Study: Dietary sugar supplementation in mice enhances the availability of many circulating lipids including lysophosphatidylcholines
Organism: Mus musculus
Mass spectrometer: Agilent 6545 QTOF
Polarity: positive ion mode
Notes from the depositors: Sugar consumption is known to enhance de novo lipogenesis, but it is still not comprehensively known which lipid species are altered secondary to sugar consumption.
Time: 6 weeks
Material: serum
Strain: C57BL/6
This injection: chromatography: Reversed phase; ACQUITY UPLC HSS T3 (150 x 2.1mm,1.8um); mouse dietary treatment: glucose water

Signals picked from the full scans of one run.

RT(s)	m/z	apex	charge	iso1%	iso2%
39	588.8	3.0e2	-	-	-
42	848.5	2.8e2	-	-	-
43	760.5	3.2e2	-	-	-
45	214.9	2.3e2	-	-	-
46	487.4	2.9e2	-	-	-
47	412.9	4.4e2	-	-	-
48	529.4	3.4e2	-	-	-
48	588.8	3.5e2	-	-	-
50	390.9	3.0e2	-	-	-
50	716.4	2.9e2	-	-	-
51	804.5	3.4e2	-	-	-
54	760.5	3.1e2	-	-	-
54	440.9	3.7e2	-	-	-
54	1518.6	2.5e2	-	-	-
57	588.8	3.6e2	-	-	-
58	716.4	3.0e2	-	-	-
60	242.9	3.9e2	-	-	-
62	529.4	3.8e2	-	-	-
65	1254.7	3.5e2	-	-	-
65	390.9	2.9e2	-	-	-
65	566.8	2.8e2	-	-	-
66	804.5	4.4e2	-	-	-
67	748.8	1.3e3	-	-	-
67	880.8	2.7e2	-	-	-
68	1518.6	2.5e2	-	-	-
69	440.9	5.2e2	-	-	-
69	214.9	2.6e2	-	-	-
70	412.9	2.7e2	-	-	-
71	760.5	3.3e2	-	-	-
72	1452.7	2.9e2	-	-	-
74	848.5	3.1e2	-	-	-
74	1154.4	3.0e2	-	-	-
75	1100.3	7.5e2	1	43	-
75	1347.2	5.5e2	-	-	-
75	193.1	4.8e2	-	-	-
75	362.8	4.2e2	-	-	-
75	1501.2	3.1e2	-	-	-
75	1173.3	2.9e2	-	-	-
76	768.5	1.3e3	1	42	-
76	243.2	8.3e2	-	-	-
76	1153.4	5.6e2	-	-	-
76	202.1	3.9e2	-	-	-
76	441.3	3.4e2	-	-	-
77	1172.3	9.1e2	-	-	-
77	325.1	8.3e2	-	-	-
77	171.1	4.7e2	-	-	-
77	997.3	4.0e2	-	-	-
77	487.2	3.6e2	-	-	-
78	234.1	3.7e2	-	-	-
78	165.1	7.1e2	-	-	-
78	233.1	6.7e2	-	-	-
78	267.1	6.0e2	-	-	-
78	179.1	4.3e2	-	-	-
78	201.1	3.6e2	-	-	-
79	154.1	1.4e3	-	-	-
79	290.2	1.3e3	-	-	-
79	169.1	1.1e3	-	-	-
79	241.2	9.4e2	-	-	-
79	229.1	7.4e2	-	-	-
79	153.1	7.3e2	-	-	-
79	150.1	5.9e2	-	-	-
79	201.1	5.7e2	-	-	-
79	198.1	5.4e2	-	-	-
79	262.2	4.8e2	-	-	-
79	157.1	4.5e2	-	-	-
79	276.1	4.1e2	-	-	-
79	254.1	4.0e2	-	-	-
79	212.1	3.1e2	-	-	-
79	167.1	1.5e3	-	-	-
79	154.1	1.4e3	-	-	-
79	153.1	1.4e3	-	-	-
79	185.1	1.2e3	-	-	-
79	158.1	1.2e3	-	-	-
79	235.2	1.1e3	-	-	-
79	196.1	1.0e3	-	-	-
79	996.3	9.1e2	-	-	-
79	174.1	8.9e2	-	-	-
79	216.2	6.4e2	-	-	-
79	170.0	6.2e2	-	-	-
79	213.1	5.6e2	-	-	-
79	241.1	4.4e2	-	-	-
79	233.1	3.9e2	-	-	-
79	208.1	3.9e2	-	-	-
79	214.1	3.8e2	-	-	-
79	173.1	3.6e2	-	-	-
79	848.5	3.6e2	-	-	-
79	182.1	3.5e2	-	-	-
79	236.1	3.2e2	-	-	-
79	452.3	3.0e2	-	-	-
79	268.2	2.5e2	-	-	-
80	152.1	1.6e3	-	-	-
80	404.2	1.4e3	-	-	-
80	198.1	1.3e3	-	-	-
80	169.1	1.1e3	-	-	-
80	305.1	9.3e2	-	-	-
80	349.2	9.3e2	-	-	-
80	150.1	8.9e2	-	-	-
80	156.1	7.3e2	-	-	-
80	199.1	5.2e2	-	-	-
80	200.1	4.6e2	-	-	-
